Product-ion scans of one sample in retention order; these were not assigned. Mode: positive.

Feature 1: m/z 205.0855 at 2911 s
149.0924|1000, 163.0962|513, 187.0877|411, 164.0272|254, 188.2058|116,
104.0110|104, 109.0525|88, 162.1244|80, 145.0956|75, 137.1743|75,
147.0826|69, 139.0789|55, 188.9131|46, 195.0554|38, 122.1490|33,
90.1109|33, 143.0967|31

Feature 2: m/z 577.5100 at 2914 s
340.2842|1000, 339.3114|586, 341.3068|452, 559.6388|399, 320.2379|370,
264.2005|359, 265.2219|344, 239.1717|321, 319.2349|280, 313.2999|263,
240.2353|257, 314.2957|242, 263.2962|224, 238.2082|209, 266.2590|201,
321.3596|180, 560.4825|170, 247.2628|158, 137.1123|157, 315.3589|137,
517.4921|136, 245.2714|123

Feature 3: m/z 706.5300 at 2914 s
184.0730|1000, 185.0766|224, 186.0774|105, 124.9995|47

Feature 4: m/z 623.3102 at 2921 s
606.3414|1000, 267.2606|693, 605.5811|378, 322.0159|348, 567.4033|295,
604.3961|61, 563.5553|47, 511.2791|35, 249.2102|34

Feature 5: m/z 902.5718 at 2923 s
817.6388|1000, 726.5917|200, 286.9715|187, 844.7021|164, 883.9395|107,
791.6110|101, 884.8119|100, 717.9478|88, 782.7512|84, 818.4062|83,
800.7791|70, 701.9503|70, 476.4191|61, 761.6891|55, 867.9471|54,
639.6988|47, 727.7922|46, 593.6169|45, 760.1344|45, 734.7341|45,
785.2145|43, 842.5536|42

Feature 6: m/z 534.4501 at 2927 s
516.6772|1000, 517.5948|446, 447.5033|259, 476.4900|238, 492.2439|175,
498.4678|151, 515.7313|147, 499.2932|128, 398.2810|99, 478.5117|93,
479.4411|91, 459.2950|90, 475.7756|84, 474.5692|79, 434.4846|79,
224.2353|78, 502.4396|68, 473.8419|66, 450.3630|66, 461.4474|63,
488.3426|57, 250.2780|56

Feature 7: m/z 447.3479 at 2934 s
289.1629|1000, 141.1211|732, 307.2182|261, 99.1136|192, 85.1188|190,
149.0113|44, 288.0646|42

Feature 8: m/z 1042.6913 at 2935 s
556.5773|1000, 880.7148|375, 718.5817|240, 538.6503|152, 1024.8286|67,
557.4951|47, 1025.8380|34, 957.4954|33

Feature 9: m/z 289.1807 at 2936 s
271.1678|1000, 135.1170|708, 163.1492|570, 205.1225|555, 124.9988|529,
178.8820|516, 141.0785|429, 204.9642|418

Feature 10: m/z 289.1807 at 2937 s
271.2652|1000, 272.1706|705, 229.2699|396, 247.2427|298, 231.1115|204,
261.2764|171, 105.0872|145, 233.2773|131, 97.1164|112, 171.1332|110,
230.2612|88, 253.2461|83, 102.0271|81, 169.1224|62, 81.0711|61,
232.2742|53, 167.1999|46, 217.2225|46, 244.1880|42, 114.0229|39,
156.1496|39, 135.0577|38

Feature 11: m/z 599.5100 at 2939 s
313.2665|1000, 343.2615|224, 581.5710|204, 269.2209|187, 239.2587|133,
543.5132|130, 582.4883|106, 311.3092|88, 131.0604|79, 199.0684|76,
185.1674|76, 171.0570|73, 339.3035|67, 580.7454|66, 161.1956|65,
217.1833|63, 283.2880|61, 157.1129|56, 314.2672|56, 177.1363|55,
287.1990|53, 229.2559|49

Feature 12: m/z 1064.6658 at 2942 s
1064.6685|1000, 902.6160|107, 903.6178|19, 527.1578|8

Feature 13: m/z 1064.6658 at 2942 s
902.8190|1000, 903.8031|420, 527.3363|30

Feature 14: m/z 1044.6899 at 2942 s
882.5906|1000, 887.3374|378, 720.4377|377, 673.9095|362, 366.2938|352,
916.3555|347, 794.4340|329, 887.9248|325, 852.1271|317, 909.2366|303,
928.5887|303, 660.1080|289, 199.7721|282

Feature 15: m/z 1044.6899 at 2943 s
558.6898|1000, 557.6243|935, 882.8021|796, 556.6049|662, 720.6749|386,
881.8719|343, 719.7288|218, 539.7101|210, 1026.9170|182, 883.6687|165,
718.6909|74, 540.5786|74, 538.7515|68, 522.7482|42, 959.6157|42,
982.7018|38, 880.9596|33, 1008.5922|32

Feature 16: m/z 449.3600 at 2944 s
291.1588|1000, 290.1686|725, 141.0515|723, 142.1049|560, 289.2414|377,
431.4486|320, 99.0939|207, 309.2079|198, 308.1768|123, 100.0810|110,
143.1211|110, 391.4153|93, 86.0933|90, 407.4633|38, 288.3319|38,
430.4779|36, 149.0452|35, 432.4569|34, 149.9606|34

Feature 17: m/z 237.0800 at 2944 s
116.9679|1000, 195.0359|935, 134.9784|115, 237.0832|38, 152.9890|38

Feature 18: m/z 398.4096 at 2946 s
380.4181|1000, 299.2345|817, 381.3558|526, 338.3755|302, 363.3130|113,
340.3895|94, 339.2878|79, 128.0918|65, 353.3842|65, 199.1430|63,
272.2275|51, 300.2393|45, 155.0622|37, 267.3139|33, 362.3475|33,
366.7574|31

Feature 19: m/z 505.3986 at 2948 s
487.5048|1000, 497.0789|633, 488.4222|186, 417.0528|147, 445.5228|133,
379.2864|110, 342.9571|101, 209.1786|95, 365.4454|91, 469.6504|89,
470.5415|70, 407.3857|64, 388.3025|60, 447.5127|55, 309.3278|51,
463.1620|50, 217.2722|46, 316.9412|44, 471.7179|42, 449.4889|40,
223.0665|39, 281.0157|37

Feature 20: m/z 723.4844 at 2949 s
540.4741|1000, 664.4653|402, 184.0727|233, 146.9813|184, 373.0084|117,
185.0763|57, 133.0858|54

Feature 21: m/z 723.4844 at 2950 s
664.5908|1000, 705.6069|308, 706.5974|143, 663.5862|117, 625.6599|99,
704.8837|55, 540.5986|50, 665.5677|41, 184.0220|39, 599.6219|36

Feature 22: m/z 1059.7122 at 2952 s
974.8745|1000, 1042.2225|694, 972.6738|517, 941.5597|473, 978.3250|439,
905.9119|399, 726.6906|380, 998.4746|376, 741.6494|326, 999.8748|287,
727.4238|285, 507.2044|270, 309.6993|269, 1023.9678|253, 797.5258|252,
634.1919|225, 973.8004|223, 708.6167|220, 936.8436|219, 563.3635|218,
879.8322|217, 551.6029|214

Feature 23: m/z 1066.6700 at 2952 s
1066.6755|1000, 903.6182|150, 904.6220|78, 902.6169|25, 1065.1124|9,
527.1561|8, 1065.0112|8

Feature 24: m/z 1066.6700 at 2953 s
903.8203|1000, 904.8077|463, 902.8363|163, 905.7930|79

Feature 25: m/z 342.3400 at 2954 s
282.3150|1000

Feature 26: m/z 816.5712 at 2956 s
631.7278|1000, 799.7892|403, 798.7250|309, 756.6428|170, 184.0603|160,
729.6273|116, 463.3125|114, 731.6980|104, 461.3944|82, 633.6134|78,
657.1765|72, 309.2172|59, 534.3097|56, 575.6304|54, 675.9690|52,
758.7518|51, 718.4454|47, 291.2693|46, 742.5209|46, 700.3193|42,
653.6647|42, 559.6143|41

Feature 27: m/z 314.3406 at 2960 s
296.3477|1000, 297.2340|34

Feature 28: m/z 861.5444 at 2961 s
699.6478|1000, 776.6646|631, 843.7499|261, 801.7140|179, 497.2544|178,
479.2835|144, 601.6436|136, 844.8425|120, 803.7018|96, 501.3741|88,
715.7803|61, 579.3962|60, 483.4082|59, 676.8408|58, 750.7335|52,
700.6820|49, 531.3763|47, 774.7957|46, 825.6979|46, 581.3937|45,
726.6130|43, 817.3495|42

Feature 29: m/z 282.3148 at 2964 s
265.3337|1000, 247.1680|493, 264.2447|379, 210.1530|174, 225.2804|130,
240.1556|128, 208.0664|126, 212.1758|126, 207.1120|82, 198.0131|71,
180.1765|53, 224.2200|52, 206.1345|51, 195.1619|46, 236.1442|44,
127.1023|43, 137.1347|43, 248.0194|40, 149.0770|39, 226.2159|36,
153.0678|35, 167.1329|34

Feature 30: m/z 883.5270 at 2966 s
623.5985|1000, 282.9767|789, 601.5970|383, 641.6477|71

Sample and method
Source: Homo sapiens
Instrument: LTQ Orbitrap Velos
Preparation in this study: MPLEx chloroform/methanol extraction; lipid (organic) phase analysed by LC-MS/MS on LTQ Orbitrap Velos, positive mode, HSS T3 column.
Run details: treatment: icMERS-CoV infection; time: 0 h; method: lipidomics, positive mode, LTQ Orbitrap Velos, HSS T3 column; material: primary human airway epithelial cells; extract: MPLEx chloroform/methanol, organic phase
Data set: Primary human airway epithelial cells lipidome response to an icMERS coronavirus
